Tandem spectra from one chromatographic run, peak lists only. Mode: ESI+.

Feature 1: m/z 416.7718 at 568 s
386.956 : 69,
247.085 : 57,
150.050 : 100,
107.969 : 81,
80.950 : 93

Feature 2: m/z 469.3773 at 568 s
469.378 : 100,
451.365 : 8,
428.841 : 4,
426.328 : 7,
400.271 : 4,
400.043 : 9,
354.793 : 10,
333.188 : 7,
322.965 : 9,
319.201 : 11,
308.812 : 8,
306.922 : 7,
301.903 : 7,
298.870 : 5,
240.089 : 8,
215.162 : 11,
176.086 : 13,
173.158 : 10,
145.119 : 8,
131.105 : 13,
109.098 : 10,
80.953 : 12

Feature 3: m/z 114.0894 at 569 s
114.183 : 4,
114.093 : 100

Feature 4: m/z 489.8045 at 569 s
489.805 : 100,
487.810 : 49,
476.723 : 27,
473.345 : 28,
464.971 : 38,
455.334 : 26,
426.824 : 38,
408.782 : 49,
373.781 : 26,
354.811 : 37,
338.103 : 29,
336.832 : 39,
318.796 : 46,
280.861 : 24,
274.805 : 25,
226.888 : 36,
208.039 : 31,
179.976 : 27,
161.048 : 47,
158.966 : 37,
141.165 : 54,
126.080 : 31

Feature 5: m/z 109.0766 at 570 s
109.077 : 100,
99.509 : 25

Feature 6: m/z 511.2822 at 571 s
511.285 : 27,
508.534 : 5,
469.375 : 13,
464.043 : 7,
463.783 : 16,
367.259 : 6,
346.786 : 9,
330.939 : 6,
330.191 : 10,
324.930 : 8,
322.991 : 7,
287.171 : 6,
269.184 : 8,
268.297 : 6,
256.868 : 7,
218.933 : 4,
202.161 : 6,
174.953 : 11,
160.949 : 8,
158.969 : 10,
144.938 : 9,
142.939 : 100

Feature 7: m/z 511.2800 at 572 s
505.971 : 13,
505.448 : 14,
470.393 : 15,
469.384 : 41,
429.406 : 11,
414.062 : 15,
397.300 : 16,
386.084 : 8,
346.187 : 12,
342.769 : 11,
303.277 : 12,
287.173 : 14,
220.884 : 10,
216.921 : 9,
205.151 : 18,
195.172 : 13,
189.090 : 8,
185.945 : 14,
183.969 : 16,
160.950 : 47,
142.938 : 100,
99.096 : 21

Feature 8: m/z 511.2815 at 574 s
511.277 : 22,
490.809 : 5,
470.822 : 7,
470.409 : 8,
470.381 : 8,
469.381 : 15,
426.812 : 5,
345.017 : 12,
310.800 : 6,
307.149 : 11,
302.752 : 8,
294.934 : 7,
208.885 : 14,
203.070 : 8,
160.952 : 24,
145.144 : 8,
144.938 : 12,
142.940 : 100,
133.087 : 16

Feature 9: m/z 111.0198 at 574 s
99.512 : 100

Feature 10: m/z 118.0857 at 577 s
118.086 : 100,
117.067 : 25

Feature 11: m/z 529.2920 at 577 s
527.243 : 9,
526.266 : 9,
514.273 : 14,
512.402 : 4,
512.292 : 32,
511.281 : 40,
511.046 : 9,
501.036 : 11,
485.118 : 7,
479.280 : 11,
387.280 : 6,
346.981 : 16,
248.240 : 15,
190.899 : 47,
160.946 : 27,
142.939 : 100,
105.071 : 22

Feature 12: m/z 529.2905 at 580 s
529.294 : 16,
527.394 : 26,
527.278 : 7,
520.499 : 25,
514.299 : 5,
513.286 : 25,
512.282 : 27,
511.528 : 21,
511.277 : 100,
436.842 : 20,
381.908 : 12,
375.171 : 13,
297.166 : 30,
246.068 : 22,
223.978 : 18,
210.121 : 31,
190.900 : 31,
168.038 : 27,
160.997 : 8,
160.949 : 69,
142.938 : 99

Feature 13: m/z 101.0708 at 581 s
101.215 : 17,
101.071 : 100,
101.010 : 21

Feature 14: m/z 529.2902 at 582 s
529.295 : 37,
526.259 : 11,
514.285 : 13,
513.264 : 11,
512.301 : 32,
511.282 : 100,
506.838 : 15,
490.244 : 13,
471.785 : 19,
465.032 : 11,
364.897 : 8,
226.949 : 13,
208.906 : 10,
190.900 : 33,
160.949 : 27,
142.939 : 63

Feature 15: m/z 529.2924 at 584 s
527.262 : 7,
526.379 : 10,
512.281 : 10,
511.266 : 16,
488.376 : 12,
454.332 : 7,
449.883 : 8,
358.814 : 11,
341.162 : 7,
329.125 : 7,
291.221 : 8,
290.215 : 7,
285.249 : 8,
244.850 : 8,
226.950 : 14,
209.912 : 13,
208.923 : 11,
208.911 : 8,
196.992 : 10,
190.894 : 10,
142.938 : 100,
130.063 : 10

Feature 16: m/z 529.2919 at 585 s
529.288 : 13,
526.935 : 7,
513.290 : 10,
512.289 : 8,
511.278 : 12,
485.034 : 14,
463.014 : 13,
420.007 : 7,
364.775 : 7,
363.176 : 8,
342.934 : 10,
236.987 : 13,
233.088 : 7,
226.943 : 12,
196.875 : 7,
190.896 : 27,
144.936 : 9,
142.938 : 100

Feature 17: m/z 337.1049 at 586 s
337.103 : 100,
335.224 : 9,
152.076 : 10,
140.047 : 12,
135.002 : 15

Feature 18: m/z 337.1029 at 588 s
337.105 : 100,
335.168 : 25,
319.196 : 12,
270.972 : 14,
208.913 : 17,
165.919 : 3

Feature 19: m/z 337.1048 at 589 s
337.106 : 100,
335.214 : 9,
335.159 : 25,
278.807 : 12,
261.146 : 17,
205.043 : 15,
167.142 : 17

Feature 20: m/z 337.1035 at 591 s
337.102 : 100,
335.212 : 10,
335.177 : 20,
319.264 : 7,
276.875 : 12,
218.935 : 10,
211.086 : 12,
195.074 : 13,
190.914 : 21,
175.054 : 15,
173.165 : 11,
101.063 : 14

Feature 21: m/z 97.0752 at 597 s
97.220 : 2,
97.157 : 2,
97.097 : 8,
97.076 : 100,
96.919 : 2

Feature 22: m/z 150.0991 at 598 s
134.079 : 90,
133.070 : 68,
132.114 : 75,
123.094 : 85,
110.062 : 100

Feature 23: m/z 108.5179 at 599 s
107.015 : 30,
102.035 : 9,
101.022 : 8,
100.954 : 16,
100.033 : 88,
100.014 : 78,
98.014 : 100,
97.030 : 61,
91.957 : 35,
91.069 : 19,
90.949 : 73,
89.962 : 68,
87.004 : 50

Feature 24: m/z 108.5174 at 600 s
100.011 : 50,
98.012 : 59,
97.980 : 24,
96.007 : 11,
94.941 : 18,
90.948 : 48,
89.961 : 42,
89.930 : 44,
88.005 : 9,
87.005 : 100,
86.941 : 22,
79.000 : 32

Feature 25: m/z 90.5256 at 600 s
90.527 : 40,
88.023 : 100,
81.524 : 8,
81.014 : 9,
79.519 : 6,
79.019 : 9

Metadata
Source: Homo sapiens
Instrument: maXis
Study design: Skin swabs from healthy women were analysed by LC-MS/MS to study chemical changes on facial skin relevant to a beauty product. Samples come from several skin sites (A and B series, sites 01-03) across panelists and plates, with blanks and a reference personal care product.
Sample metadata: clinical group: healthy; material: facial skin swab; method: C18 reverse phase, ESI positive, maXis; extract: ethanol-water 1:1
Data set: Shiseido skin samples
